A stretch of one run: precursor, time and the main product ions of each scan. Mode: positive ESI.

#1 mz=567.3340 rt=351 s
strong (>30%): 198.0953 226.0898 339.1735
medium (5-30%): 86.1021 116.0760 198.0541 199.0995 227.0914 229.1576 283.1855 311.1802 340.1778 565.3327 565.3850
weak (<5%): 93.0757 95.0898 131.0880 175.1442 226.0540 230.1544 277.2198 307.2038 321.1573 355.2701 369.2018 371.2131 567.3265

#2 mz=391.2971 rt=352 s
strong (>30%): 145.1051 309.2604 355.2657
medium (5-30%): 107.0897 109.1056 119.0897 121.1056 133.1054 146.1086 147.1210 149.1367 157.1046 159.1203 161.1364 185.1356 187.1524 199.1514 201.1673 213.1673 215.1829 227.1467 227.1824 245.1577 310.2628 319.2433 337.2549 356.2690 373.2760

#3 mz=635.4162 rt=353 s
strong (>30%): 320.1298 563.3773
medium (5-30%): 70.0718 131.0753 157.1013 185.0945 212.1064 223.0799 242.1170 254.1129 271.1414 281.1277 299.1390 434.1700 524.3143 536.2410 564.3842 565.3806 633.3710
weak (<5%): 136.0464 149.1036 151.1177 302.1241 309.2506 333.2109 337.2446 416.1602 632.4046

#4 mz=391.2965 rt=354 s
strong (>30%): 145.1049 309.2597 355.2656
medium (5-30%): 107.0909 109.1059 119.0900 121.1045 133.1053 147.1205 149.1366 159.1197 161.1357 171.1213 173.1357 185.1355 199.1519 201.1670 213.1671 215.1827 227.1455 227.1818 245.1574 310.2631 319.2453 337.2537 356.2668 373.2752 376.2604

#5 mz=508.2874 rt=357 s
strong (>30%): 151.0794
medium (5-30%): 123.0859 126.0263 133.1058 147.1187 149.1373 152.0832 165.0949 177.1294 191.1100 205.1253 222.0822 234.0828
weak (<5%): 95.0923 107.0910 109.1044 123.1208 135.1221 137.1001 177.0948 192.1149 203.1093 221.1332 233.1945 290.1446 358.2049 365.1856 508.2817

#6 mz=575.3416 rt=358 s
strong (>30%): 271.1837 299.1783 319.1860
medium (5-30%): 116.0752 158.0999 172.1186 206.1028 229.1587 272.1887 300.1801 347.1816 412.2617 413.2640
weak (<5%): 86.0992 124.1155 131.0725 135.1217 159.1078 230.1619 263.1831 320.1881 321.1816 341.1784 348.1974 379.2610 441.3383 559.3105 573.3184

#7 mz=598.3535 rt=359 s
strong (>30%): 162.0590 190.0536 208.0638 355.2662
medium (5-30%): 163.0628 191.0564 209.0681 337.2545 356.2691 462.2710
weak (<5%): 126.0275 146.0650 159.1201 199.1539 209.1357 210.0709 213.1680 227.1452 227.1833 245.1562 247.1729 255.2133 261.1877 273.1871 319.2447 338.2605 357.2734 463.2721

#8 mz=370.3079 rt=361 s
strong (>30%): 85.0334
medium (5-30%): 95.0903 107.0884 109.1048 121.1073 123.1179 133.1063 135.1207 144.1060 145.1066 149.1363 159.1196 173.1351 191.1835 213.1643 268.2673 311.2283 350.3085 351.3098 355.2638 368.2495 368.3372
weak (<5%): 97.0699 119.0925 225.1660

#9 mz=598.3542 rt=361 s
strong (>30%): 162.0590 190.0536 208.0641 355.2657
medium (5-30%): 146.0650 163.0627 191.0564 209.0672 337.2560 356.2684 462.2682
weak (<5%): 145.1041 147.1201 199.1536 209.1357 210.0683 213.1661 227.1450 245.1555 247.1730 273.1877 297.1271 311.1425 319.2442 338.2583 357.2737 463.2734 549.3097

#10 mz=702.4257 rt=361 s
strong (>30%): 333.1835
medium (5-30%): 116.0737 229.1588 287.1786 334.1876 446.2686 474.2624 587.3400
weak (<5%): 86.0991 158.1212 259.1804 271.1513 288.1877 293.2098 297.1652 315.1733 335.1943 335.2252 362.1809 362.2711 391.2449 402.2393 447.2703 475.2588 699.4368 699.5130 700.4557 702.4194

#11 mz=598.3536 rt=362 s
strong (>30%): 162.0590 190.0537 208.0643 355.2659
medium (5-30%): 163.0623 191.0570 209.0667 337.2570 356.2701 462.2700
weak (<5%): 126.0257 146.0638 147.1203 159.1194 161.1354 199.1508 213.1674 227.1479 241.2002 245.1557 247.1743 254.2069 259.1746 273.1869 319.2451 357.2731 373.2766 463.2713

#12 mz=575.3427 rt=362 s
strong (>30%): 271.1837 299.1789
medium (5-30%): 116.0751 124.1169 158.1005 172.1194 206.1030 229.1582 272.1863 300.1813 319.1866 320.1885 347.1813 412.2627
weak (<5%): 86.1001 159.1043 173.1210 207.1050 230.1625 273.1899 301.1839 321.1839 348.1858 413.2649 460.2620 527.3248

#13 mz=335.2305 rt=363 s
strong (>30%): 151.0799
medium (5-30%): 123.0849 152.0816 177.0950 191.1111
weak (<5%): 95.0888 105.0757 107.0905 133.1054 135.1200 145.1066 147.1175 205.1255 247.0885 294.2493

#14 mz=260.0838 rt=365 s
strong (>30%): 245.0537
medium (5-30%): 175.0482 200.0734 203.0437 216.0507 230.0305 246.0567
weak (<5%): 130.0685 158.0645 159.0726 170.0637 172.0794 174.0405 184.0799 202.0356 204.0481 212.0741 217.0558 228.0509 229.0577 231.0338 247.0509

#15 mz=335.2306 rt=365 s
strong (>30%): 151.0800
medium (5-30%): 95.0897 133.1043 152.0831 177.0939 191.1100
weak (<5%): 123.0860 145.1074 161.1403 176.0870 191.0759 205.1260 333.2024

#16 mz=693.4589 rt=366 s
strong (>30%): 621.4203
medium (5-30%): 131.0742 132.0771 305.2123 323.2239 335.2215 622.4259 623.4188

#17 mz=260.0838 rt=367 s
strong (>30%): 245.0539
medium (5-30%): 175.0479 200.0729 203.0435 216.0516 228.0530 230.0306 246.0573
weak (<5%): 130.0696 158.0659 159.0727 170.0630 172.0788 174.0412 182.0621 184.0786 202.0345 204.0498 212.0728 217.0560 218.0561 231.0343 247.0506

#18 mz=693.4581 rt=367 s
strong (>30%): 621.4200 622.4222
medium (5-30%): 131.0741 335.2196 379.2510 623.4252

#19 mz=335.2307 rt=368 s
strong (>30%): 107.0910 109.1053 121.1051 151.0776

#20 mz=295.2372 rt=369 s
strong (>30%): 106.0693
medium (5-30%): 79.0592 81.0749 83.0545 83.0907 91.0603 93.0717 95.0911 97.1040 105.0505 105.0755 107.0718 107.0914 109.1066 117.0748 119.0896 121.1060 123.1205 129.0731 133.1060 135.1206 143.0905 145.1039 149.1022 149.1373 151.1150 165.1314 260.1673

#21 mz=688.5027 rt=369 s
strong (>30%): 131.0746
medium (5-30%): 103.0803 117.0949 132.0773 175.1376 189.1154 277.2200 335.2199 357.2818 621.4190
weak (<5%): 85.0678 131.0410 159.1209 190.1222 219.1627 233.1760 247.1576 291.2224 293.2185 295.2270 305.1960 336.2217 358.2847 364.2145 377.2173 379.2541 672.4670 686.3947

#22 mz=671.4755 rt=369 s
strong (>30%): 131.0743
medium (5-30%): 103.0796 117.0974 135.1211 189.1154 204.0898 277.2191 335.2220 357.2789 359.2228 361.1995 361.2458 362.2695 390.2305 500.3756 668.4857 669.4922
weak (<5%): 121.1049 126.0567 132.0777 147.1188 161.1327 175.1373 259.2062 295.2321 309.1723 363.2400 669.4128

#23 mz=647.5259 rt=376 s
strong (>30%): 279.2351 297.2455
medium (5-30%): 109.1056 123.1212 243.2131 261.2244 280.2382 298.2498
weak (<5%): 95.0897 121.1060 133.1041 135.1211 137.1364 147.1203 149.1367 161.1366 163.1520 169.1258 173.1280 179.1467 181.1269 209.1580 223.1733 262.2288 281.2381 315.2563 333.2083 335.2212

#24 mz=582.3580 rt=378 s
strong (>30%): 146.0641 174.0587 192.0690 355.2659
medium (5-30%): 147.0674 175.0620 193.0728 245.1560 356.2686
weak (<5%): 128.0541 145.1043 147.1203 159.1221 161.1361 199.1528 213.1677 227.1452 227.1824 247.1729 254.2062 259.1743 261.1882 273.1853 319.2463 337.2553 338.2596 357.2706 373.2750

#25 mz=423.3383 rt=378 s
strong (>30%): 149.1003
medium (5-30%): 121.1059 123.0488 137.0641 149.1344 150.1035 189.1310 201.1317 203.1473
weak (<5%): 93.0740 95.0915 105.0755 107.0902 109.1067 119.0893 123.1205 133.1037 145.1054 147.1225 149.0677 159.1216 161.1347 163.0802 165.0938 175.1170 187.1511 215.1802 389.3108

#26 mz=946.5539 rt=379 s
strong (>30%): 229.1582 263.1419 287.1782 315.1731 384.2291 412.2256 428.2561 462.2409 525.3097 541.3395 569.3347 577.3024 578.3060 716.4010 717.4036 831.4669 832.4694
medium (5-30%): 116.0749 316.1770 438.2413 456.2514 463.2462 497.3128 526.3117 570.3366 603.3182 684.3969 718.3881

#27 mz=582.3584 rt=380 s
strong (>30%): 146.0640 174.0585 192.0690 355.2652
medium (5-30%): 147.0671 175.0611 193.0722 356.2686
weak (<5%): 128.0535 145.1057 147.1211 159.1214 161.1360 173.1380 199.1514 213.1671 227.1461 227.1823 245.1561 247.1708 254.2078 255.2125 259.1713 261.1866 273.1887 319.2466 337.2542 357.2711

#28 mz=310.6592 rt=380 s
strong (>30%): 123.0480 238.0417 240.0576 248.0264 266.0363
medium (5-30%): 91.0583 105.0750 107.0891 133.1074 145.1052 147.1225 159.1212 160.1245 163.1167 185.1362 186.0255 199.1532 202.0203 204.0354 220.0309 222.0471 230.0157 239.1827 249.0289 254.2057 267.0401 284.0493 293.2139

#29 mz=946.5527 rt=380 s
strong (>30%): 229.1581 263.1423 287.1782 315.1729 384.2312 412.2247 428.2551 438.2363 462.2395 463.2436 525.3107 541.3401 569.3337 577.3032 578.3054 603.3172 716.4058 831.4644 832.4682
medium (5-30%): 116.0743 410.2466 456.2477 497.3131 526.3152 570.3374 640.3734 717.4056 718.3875

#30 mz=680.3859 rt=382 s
strong (>30%): 155.0844 157.1010 185.0957 214.1215 242.1167 245.2292 254.1166 263.2401 313.1547 320.1299 337.2757 341.1495 377.1497
medium (5-30%): 70.0709 109.1054 127.0906 149.1371 157.0642 163.0650 223.0805 224.1053 264.2434 314.1543 323.1379 359.1412 458.1740 476.1814 677.4325

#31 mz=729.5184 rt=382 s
strong (>30%): 131.0743
medium (5-30%): 103.0805 117.0951 132.0784 175.1366 189.1153
weak (<5%): 99.0871 171.1071 190.1199 233.1774 247.1591 299.1428 305.1972 335.2228 336.2334 337.2387 339.2424 727.4359 727.4629

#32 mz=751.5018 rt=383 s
strong (>30%): 131.0746 679.4605 680.4672
medium (5-30%): 132.0789 681.4685

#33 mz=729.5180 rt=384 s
strong (>30%): 131.0743
medium (5-30%): 103.0796 117.0958 132.0786 175.1367 189.1158
weak (<5%): 59.0532 99.0839 104.0824 118.1004 171.1073 219.1700 247.1588 305.1985 351.1922 363.2377 727.4622

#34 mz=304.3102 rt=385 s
strong (>30%): 91.0590 212.2408
medium (5-30%): 92.0618 213.2444
weak (<5%): 119.0894 214.2499

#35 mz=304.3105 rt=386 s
strong (>30%): 91.0591 212.2411
medium (5-30%): 92.0626 213.2441
weak (<5%): 214.2464

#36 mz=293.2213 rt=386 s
strong (>30%): 151.1163
medium (5-30%): 81.0391 91.0585 93.0735 95.0540 95.0908 121.0692 131.0905 135.1192 152.1191 164.1245 165.1311
weak (<5%): 105.0759 109.0693 121.1013 123.0823 135.0846

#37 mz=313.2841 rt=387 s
strong (>30%): 293.2137
medium (5-30%): 81.0740 93.0744 95.0907 105.0747 107.0880 109.1057 121.1050 123.1217 125.0987 133.1066 135.1215 139.1149 145.1040 147.1187 149.1367 151.1175 171.1201 294.2184
weak (<5%): 91.0593 97.1066 119.0902 159.1221 175.1517 177.1322

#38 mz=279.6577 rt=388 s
strong (>30%): 104.1114 180.9614 184.0767
medium (5-30%): 79.0612 81.0745 86.1018 93.0745 95.0885 109.1041 112.9958 118.9240 125.0039 131.0047 133.1068 136.9359 139.0344 149.0181 154.9461 162.9508 167.0277 172.9570 190.9669 198.9695 210.9716 216.9819 217.9861 228.9827 230.0601

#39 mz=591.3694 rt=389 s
strong (>30%): 188.1475 222.1308 335.2148 363.2102
medium (5-30%): 116.0747 223.1349 229.1578 336.2179 364.2148 476.2949
weak (<5%): 86.1004 104.1115 130.0694 184.0784 189.1510 230.1636 250.1274 336.1491 337.2214 343.1641 365.2133 367.1833 462.2661 477.2980 478.2880 589.3735 589.8264 591.3738

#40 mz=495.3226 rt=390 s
strong (>30%): 149.1011 165.0950 184.0767 188.1495 222.1315 258.1195 327.1975 335.2133 411.2539 476.2455 477.2959 493.2957
medium (5-30%): 104.0572 121.1031 131.0782 135.1225 147.1214 151.0766 164.1124 173.1354 179.0725 211.1509 223.1340 339.2144 408.1877 412.2514 478.3024

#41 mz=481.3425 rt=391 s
strong (>30%): 306.2821 397.2745 398.2805 479.2793
medium (5-30%): 104.1128 105.0767 109.1083 121.1027 135.1208 145.1065 149.1007 151.0811 159.1197 161.1360 175.1505 184.0780 187.1544 233.1585 293.2176 313.2115 337.2636 399.2534 400.2590 411.3293 429.3316 463.3039 464.2845 478.3304

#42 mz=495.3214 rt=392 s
strong (>30%): 188.1470 222.1310 335.2127
medium (5-30%): 130.0699 131.0776 133.0359 149.1014 159.1208 165.0944 184.0759 223.1373 258.1196 327.1979 336.2177 411.2510 476.2428 493.3019
weak (<5%): 81.0779 86.1021 164.1096 177.1299 182.1240 188.1146 199.1536 212.1126 333.2404 345.2130 408.1876

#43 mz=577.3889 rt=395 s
strong (>30%): 141.0222 383.3329
medium (5-30%): 97.0689 109.0689 159.0337 203.1473 253.1966 257.1938 258.1949 271.2093 365.3235 384.3355 401.3435 402.3484
weak (<5%): 123.0830 133.1048 135.0843 142.0252 147.1214 149.0995 163.1169 185.1346 217.1620 259.2463 299.2410 327.2745 366.3249 385.3424

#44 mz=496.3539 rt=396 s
strong (>30%): 184.0774
medium (5-30%): 86.1011 125.0040 185.0795
weak (<5%): 107.0901 131.0742 179.0727 186.0803 227.1424 295.2445 462.2747

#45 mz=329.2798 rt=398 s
strong (>30%): 81.0752 93.0750 95.0902 107.0902 109.1056 121.1051 135.1212 147.1215 261.2234
medium (5-30%): 67.0593 79.0606 91.0593 97.1062 105.0748 119.0900 123.1217 131.0902 133.1057 139.1149 145.1054 149.1375 155.1104 159.1202 161.1368 163.1525 173.1317 243.2143 279.2338

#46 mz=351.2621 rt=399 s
strong (>30%): 123.0484
medium (5-30%): 124.0506 305.2514 333.2463
weak (<5%): 111.0493 137.0617 149.0635 151.0811 163.0812 221.1599 306.2568 349.2341

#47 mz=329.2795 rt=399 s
strong (>30%): 81.0751 93.0748 95.0902 107.0899 109.1052 121.1048 135.1220 161.1355 261.2250
medium (5-30%): 67.0602 91.0582 97.0695 105.0751 119.0905 123.1209 131.0903 133.1036 139.1162 145.1046 147.1210 149.1367 155.1108 159.1200 163.1518 173.1245 187.1489 243.2145 279.2360

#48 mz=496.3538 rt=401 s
strong (>30%): 184.0770
medium (5-30%): 104.1116 125.0039 185.0804 313.2760
weak (<5%): 86.1014 105.1151 258.1132 478.3319 479.3362

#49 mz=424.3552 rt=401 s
strong (>30%): 85.0339 149.1009 151.0782 335.1921 353.2019
medium (5-30%): 95.0908 97.0987 105.0754 109.1052 121.1062 123.1204 135.1207 144.1048 145.1048 147.1222 151.1517 152.0799 155.0897 165.0952 175.1137 184.0759 189.1352 191.1085 223.1573 265.1667 283.1362 317.1830 336.1952

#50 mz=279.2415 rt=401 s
strong (>30%): 81.0758 95.0901
medium (5-30%): 67.0598 79.0595 91.0609 93.0743 105.0737 107.0886 109.1049 121.1055 123.1204 131.0891 133.1071 135.1208 145.1052 149.1002 149.1390 159.1239 173.1367 187.1512
weak (<5%): 105.0488 122.1100 137.1368 163.1514 184.0767

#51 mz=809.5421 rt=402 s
strong (>30%): 131.0744 335.1938 459.2570 465.3357 466.3399 518.3211 737.5012 738.5092
medium (5-30%): 104.1105 132.0772 337.2367 351.2472 353.2020 357.1512 407.1925 495.2449 497.3339 510.3290 511.3373 512.3449 515.2424 515.2989 518.2557 739.4977 790.5171 806.4761 807.5076

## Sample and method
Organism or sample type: Mus musculus
Instrument: impact
Preparation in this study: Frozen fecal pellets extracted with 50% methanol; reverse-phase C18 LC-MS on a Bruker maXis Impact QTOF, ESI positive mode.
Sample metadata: extract: 50% methanol; time: day 64 post-infection; latitude and longitude as deposited: 32.84 N, 117.26 W; health: healthy; infection phase: post; treatment: uninfected control; material: feces; method: LC-MS C18 positive ESI, maXis Impact
Keywords: Chagas, fecal, Trypanosoma cruzi
Repository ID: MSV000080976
